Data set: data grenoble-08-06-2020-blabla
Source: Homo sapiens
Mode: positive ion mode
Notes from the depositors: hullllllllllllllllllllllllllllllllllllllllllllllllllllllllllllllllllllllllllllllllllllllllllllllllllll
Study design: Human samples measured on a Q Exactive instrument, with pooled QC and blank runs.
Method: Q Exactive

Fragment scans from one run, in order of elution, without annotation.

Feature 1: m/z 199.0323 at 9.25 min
55.9360: 0.07
74.0981: 0.20
78.9988: 0.10
97.0094: 0.22
100.0775: 0.06
106.9938: 0.39
125.0044: 1.00
128.9527: 0.12
130.0098: 0.07
146.9634: 0.11
148.0205: 0.12
158.0050: 0.49
158.9635: 0.06
176.0158: 0.42

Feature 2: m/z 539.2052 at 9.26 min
211.1254: 0.04
212.1331: 0.06
213.1050: 0.05
225.1052: 0.11
226.1129: 0.10
239.1208: 0.05
271.1476: 0.17
284.1188: 0.04
285.1270: 0.31
299.1429: 0.87
300.1485: 0.07
539.2048: 1.00

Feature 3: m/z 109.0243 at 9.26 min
77.0027: 0.09
86.0082: 1.00
87.0058: 0.52
95.0135: 0.13
96.0112: 0.08
98.0152: 0.11
109.0243: 0.05

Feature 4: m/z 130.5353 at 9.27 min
56.0510: 0.05
60.9882: 0.06
67.9364: 0.10
78.9987: 0.12
84.0461: 0.67
84.0825: 1.00
85.0086: 0.42
85.0858: 0.07
88.0061: 0.09
94.0139: 0.08
97.0095: 1.00
107.9524: 0.05
108.0247: 0.19
120.0255: 0.36

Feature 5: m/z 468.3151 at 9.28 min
57.0714: 0.02
60.0824: 0.11
71.0746: 0.04
86.0982: 0.34
104.1088: 0.61
125.0018: 0.17
184.0758: 0.62
450.3032: 0.03
468.3144: 1.00

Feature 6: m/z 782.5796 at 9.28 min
60.0824: 0.08
71.0746: 0.04
86.0982: 0.42
125.0017: 0.25
184.0759: 1.00
782.5786: 0.69

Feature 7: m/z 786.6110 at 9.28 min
60.0824: 0.08
86.0982: 0.38
125.0017: 0.23
184.0759: 1.00
786.6082: 0.53

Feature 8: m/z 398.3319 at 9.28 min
60.0824: 0.11
85.0302: 1.00
398.3315: 0.76

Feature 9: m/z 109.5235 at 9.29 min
78.0005: 0.09
86.0082: 0.06
87.0059: 1.00
96.0112: 0.13

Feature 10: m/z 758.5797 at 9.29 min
60.0824: 0.07
86.0982: 0.35
125.0017: 0.21
184.0759: 1.00
758.5790: 0.62

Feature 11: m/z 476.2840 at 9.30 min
55.0559: 0.04
62.0617: 0.12
67.0559: 0.11
79.0561: 0.06
81.0717: 0.09
91.0561: 0.03
93.0717: 0.08
95.0873: 0.07
98.9860: 0.04
107.0873: 0.03
121.1032: 0.03
335.2623: 0.19
458.2720: 0.20
476.2833: 1.00

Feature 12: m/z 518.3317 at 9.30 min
60.0824: 0.08
86.0982: 0.36
104.1089: 0.05
125.0017: 0.23
184.0759: 1.00
518.3311: 0.61

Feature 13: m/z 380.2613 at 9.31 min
67.0559: 0.04
79.0559: 0.06
82.0669: 0.27
93.0716: 0.07
96.0824: 0.05
247.2451: 0.07
264.2720: 1.00
362.2498: 0.09
380.2605: 0.16

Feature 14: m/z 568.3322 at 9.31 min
58.0667: 0.15
59.0746: 0.21
60.0824: 0.12
86.0982: 0.33
104.1088: 0.69
125.0017: 0.17
184.0759: 1.00
222.0920: 0.07
256.0977: 0.10
312.1244: 0.06
331.1069: 0.12
412.2147: 0.08
415.2020: 0.23
568.3321: 0.61

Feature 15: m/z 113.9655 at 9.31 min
68.0511: 0.33
69.0714: 0.05
70.0667: 0.04
72.9388: 1.00
86.0616: 0.06
86.0731: 0.26
90.9495: 0.35
91.0025: 0.16
100.0077: 0.05
108.9599: 0.04
113.9654: 0.21

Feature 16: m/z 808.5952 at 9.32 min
60.0824: 0.08
71.0746: 0.06
86.0982: 0.47
125.0017: 0.25
146.9837: 0.14
184.0759: 1.00
808.5928: 0.96

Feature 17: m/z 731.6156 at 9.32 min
60.0824: 0.09
86.0982: 0.37
125.0017: 0.25
184.0759: 1.00
731.6158: 0.50

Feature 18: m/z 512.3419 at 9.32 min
60.0824: 0.09
86.0982: 0.40
104.1088: 0.07
125.0017: 0.23
184.0758: 1.00
512.3414: 0.79

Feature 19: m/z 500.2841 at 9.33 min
62.0617: 0.12
67.0559: 0.07
79.0560: 0.07
81.0716: 0.05
91.0560: 0.07
93.0717: 0.06
95.0873: 0.04
98.9861: 0.03
105.0718: 0.04
119.0874: 0.04
131.0875: 0.04
359.2628: 0.10
482.2732: 0.18
500.2838: 1.00

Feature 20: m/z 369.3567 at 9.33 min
67.0559: 0.10
69.0716: 0.09
81.0716: 0.22
93.0717: 0.08
95.0873: 0.21
105.0717: 0.10
107.0873: 0.09
109.1030: 0.19
119.0873: 0.09
133.1031: 0.08
135.1187: 0.13
147.1188: 0.24
161.1347: 0.16
369.3563: 1.00

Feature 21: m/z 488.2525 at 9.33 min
407.1725: 0.15
409.1879: 0.19
411.2033: 0.47
429.2140: 0.33
447.2251: 1.00
452.2303: 0.06
465.2348: 0.18
488.2515: 0.30

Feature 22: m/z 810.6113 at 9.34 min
60.0824: 0.08
71.0746: 0.04
86.0982: 0.39
125.0017: 0.25
184.0759: 1.00
810.6102: 0.62

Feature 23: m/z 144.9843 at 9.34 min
62.9307: 0.27
71.0507: 0.05
99.0458: 0.18
103.9574: 0.07
121.9680: 1.00
127.0408: 0.05
144.9840: 0.15

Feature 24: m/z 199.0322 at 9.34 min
55.9359: 0.08
74.0981: 0.19
78.9987: 0.10
97.0094: 0.23
100.0776: 0.06
106.9937: 0.41
125.0044: 1.00
128.9526: 0.12
130.0100: 0.05
146.9632: 0.12
148.0205: 0.12
158.0050: 0.48
158.9634: 0.06
176.0158: 0.40

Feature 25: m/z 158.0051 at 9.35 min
55.9360: 0.04
78.9987: 0.12
97.0094: 0.44
106.9937: 0.26
112.1140: 0.06
120.0254: 0.05
125.0044: 1.00
130.0096: 0.05
148.0204: 0.17

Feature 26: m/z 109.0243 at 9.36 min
77.0028: 0.08
86.0081: 1.00
87.0058: 0.38
95.0135: 0.14
96.0110: 0.05
98.0152: 0.09

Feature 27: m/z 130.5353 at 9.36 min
56.0510: 0.06
67.9364: 0.08
78.9985: 0.11
84.0462: 0.66
84.0826: 0.76
85.0086: 0.37
86.0617: 0.05
88.0060: 0.06
94.0138: 0.08
97.0095: 1.00
107.9524: 0.06
108.0246: 0.24
120.0255: 0.41
125.9628: 0.06

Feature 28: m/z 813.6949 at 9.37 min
60.0824: 0.08
71.0747: 0.04
86.0982: 0.42
104.1089: 0.04
125.0017: 0.27
184.0759: 1.00
185.0793: 0.05
813.7036: 0.39

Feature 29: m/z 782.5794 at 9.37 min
60.0824: 0.08
71.0746: 0.04
86.0982: 0.44
125.0017: 0.25
184.0759: 1.00
782.5790: 0.71

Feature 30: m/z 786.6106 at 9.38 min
60.0824: 0.09
71.0746: 0.04
86.0982: 0.37
125.0017: 0.25
184.0759: 1.00
786.6085: 0.57

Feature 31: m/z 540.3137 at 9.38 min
60.0824: 0.03
67.0558: 0.04
71.0746: 0.03
81.0716: 0.03
86.0982: 0.15
104.1088: 0.58
146.9837: 0.14
335.2624: 0.04
481.2389: 0.15
540.3131: 1.00

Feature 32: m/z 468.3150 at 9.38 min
57.0714: 0.04
60.0824: 0.13
71.0747: 0.05
86.0982: 0.43
104.1088: 0.77
125.0017: 0.19
184.0758: 0.81
285.2454: 0.04
450.3033: 0.04
468.3145: 1.00

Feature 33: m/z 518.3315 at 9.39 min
60.0824: 0.14
71.0747: 0.04
86.0982: 0.41
104.1089: 0.69
125.0017: 0.20
184.0759: 0.72
518.3312: 1.00

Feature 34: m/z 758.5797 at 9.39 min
60.0824: 0.08
86.0982: 0.39
125.0017: 0.24
184.0759: 1.00
758.5791: 0.58

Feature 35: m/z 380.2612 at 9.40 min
67.0559: 0.04
79.0559: 0.06
82.0669: 0.23
93.0717: 0.06
96.0827: 0.06
247.2452: 0.06
264.2720: 1.00
362.2503: 0.07
380.2607: 0.15

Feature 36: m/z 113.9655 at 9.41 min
68.0510: 0.32
72.9388: 1.00
86.0617: 0.04
86.0729: 0.24
90.9493: 0.26
91.0027: 0.18
108.9600: 0.05
113.9656: 0.18

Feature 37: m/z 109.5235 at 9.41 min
78.0005: 0.10
86.0082: 0.07
87.0058: 1.00
96.0111: 0.14

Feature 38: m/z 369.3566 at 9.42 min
67.0560: 0.07
69.0716: 0.07
81.0716: 0.18
93.0717: 0.08
95.0873: 0.16
105.0716: 0.09
109.1030: 0.16
119.0874: 0.08
133.1031: 0.08
135.1187: 0.13
147.1189: 0.23
161.1347: 0.16
175.1505: 0.07
369.3564: 1.00

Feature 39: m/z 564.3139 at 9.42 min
60.0824: 0.04
71.0746: 0.03
79.0559: 0.02
86.0982: 0.16
91.0561: 0.02
104.1088: 0.57
146.9838: 0.14
505.2391: 0.12
564.3135: 1.00

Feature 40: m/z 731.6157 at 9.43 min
60.0824: 0.08
86.0982: 0.35
125.0017: 0.23
184.0759: 1.00
731.6158: 0.53

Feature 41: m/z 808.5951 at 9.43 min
60.0824: 0.09
71.0747: 0.06
86.0982: 0.50
125.0017: 0.25
146.9837: 0.11
184.0759: 1.00
808.5931: 0.91

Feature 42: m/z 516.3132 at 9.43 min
55.0558: 0.06
57.0352: 0.04
67.0557: 0.05
69.0716: 0.10
71.0745: 0.04
81.0716: 0.06
83.0873: 0.06
86.0982: 0.18
95.0874: 0.05
97.1030: 0.05
146.9838: 0.36
311.2623: 0.19
457.2372: 0.04
516.3128: 1.00

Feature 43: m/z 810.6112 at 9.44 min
60.0824: 0.08
71.0747: 0.04
86.0982: 0.40
125.0017: 0.24
184.0760: 1.00
810.6104: 0.58

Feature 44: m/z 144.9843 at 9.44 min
62.9307: 0.27
71.0508: 0.06
99.0459: 0.19
103.9573: 0.06
121.9680: 1.00
127.0410: 0.04
144.9840: 0.17

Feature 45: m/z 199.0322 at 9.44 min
55.9360: 0.08
74.0981: 0.19
78.9988: 0.10
97.0094: 0.20
100.0774: 0.05
106.9938: 0.38
125.0044: 1.00
128.9527: 0.12
130.0097: 0.06
146.9632: 0.10
148.0205: 0.11
158.0050: 0.43
158.9635: 0.05
176.0158: 0.37

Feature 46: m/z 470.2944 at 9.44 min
57.0352: 0.05
62.0617: 0.25
69.0716: 0.03
75.0458: 0.05
83.0872: 0.02
97.1029: 0.02
98.9860: 0.11
104.1087: 0.02
155.0125: 0.11
184.0757: 0.01
329.2728: 0.09
409.2397: 0.04
452.2834: 0.27
470.2932: 1.00

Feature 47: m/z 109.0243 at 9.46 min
74.9993: 0.04
77.0028: 0.11
86.0081: 1.00
87.0058: 0.38
95.0135: 0.16
96.0111: 0.05
98.0152: 0.09
109.0240: 0.04

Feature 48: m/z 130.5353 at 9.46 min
56.0510: 0.08
67.9364: 0.08
71.9308: 0.06
78.9987: 0.14
84.0461: 0.58
84.0825: 0.91
85.0086: 0.32
86.0616: 0.04
88.0061: 0.07
94.0139: 0.07
97.0095: 1.00
108.0248: 0.20
120.0255: 0.36
125.9632: 0.08

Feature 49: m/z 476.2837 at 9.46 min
62.0617: 0.14
67.0559: 0.08
79.0559: 0.06
81.0717: 0.08
86.0984: 0.04
91.0559: 0.05
93.0717: 0.09
95.0874: 0.06
107.0874: 0.04
121.1030: 0.03
304.2663: 0.03
335.2621: 0.15
458.2718: 0.21
476.2826: 1.00

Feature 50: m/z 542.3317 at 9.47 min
60.0824: 0.14
71.0745: 0.04
86.0982: 0.37
104.1088: 0.60
125.0017: 0.19
184.0759: 0.72
542.3315: 1.00

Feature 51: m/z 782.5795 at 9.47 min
60.0824: 0.09
71.0746: 0.05
86.0982: 0.42
125.0017: 0.25
184.0759: 1.00
782.5787: 0.72

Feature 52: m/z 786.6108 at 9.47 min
60.0824: 0.08
86.0982: 0.39
125.0017: 0.24
184.0759: 1.00
786.6085: 0.52

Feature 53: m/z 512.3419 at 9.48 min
60.0824: 0.15
71.0747: 0.05
86.0982: 0.41
104.1089: 0.90
125.0017: 0.22
184.0759: 0.65
512.3416: 1.00

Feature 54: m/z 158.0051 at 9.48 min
55.9360: 0.04
78.9988: 0.12
97.0095: 0.41
106.9938: 0.24
112.1140: 0.06
120.0254: 0.05
125.0045: 1.00
130.0099: 0.06
148.0205: 0.17

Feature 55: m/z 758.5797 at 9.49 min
60.0824: 0.08
86.0982: 0.37
125.0017: 0.23
184.0759: 1.00
758.5788: 0.63

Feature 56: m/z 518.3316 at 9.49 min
60.0824: 0.13
71.0746: 0.05
86.0982: 0.41
104.1089: 0.67
125.0017: 0.23
184.0759: 0.72
518.3311: 1.00

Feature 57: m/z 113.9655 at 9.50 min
68.0511: 0.30
72.0460: 0.06
72.9388: 1.00
86.0620: 0.05
86.0731: 0.28
90.9494: 0.35
91.0028: 0.23
97.0302: 0.04
100.0077: 0.10
104.0830: 0.06
108.9600: 0.05
113.9656: 0.19

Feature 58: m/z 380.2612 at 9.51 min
67.0558: 0.04
79.0560: 0.06
82.0669: 0.25
93.0716: 0.06
96.0825: 0.05
247.2451: 0.06
264.2719: 1.00
362.2498: 0.10
380.2600: 0.14

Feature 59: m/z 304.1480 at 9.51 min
70.9594: 0.20
86.0983: 0.40
88.9701: 0.17
104.1088: 0.16
113.0616: 0.33
146.9757: 0.43
164.9865: 0.22
177.0340: 0.60
184.0758: 1.00
226.8968: 0.15
253.8837: 0.18
276.9005: 0.16
281.8793: 0.15
290.1497: 0.40

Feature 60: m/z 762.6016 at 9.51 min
60.0824: 0.10
71.0746: 0.04
86.0982: 0.43
87.1014: 0.08
125.0017: 0.27
184.0759: 1.00
185.0795: 0.24
186.0804: 0.11
762.6007: 0.86
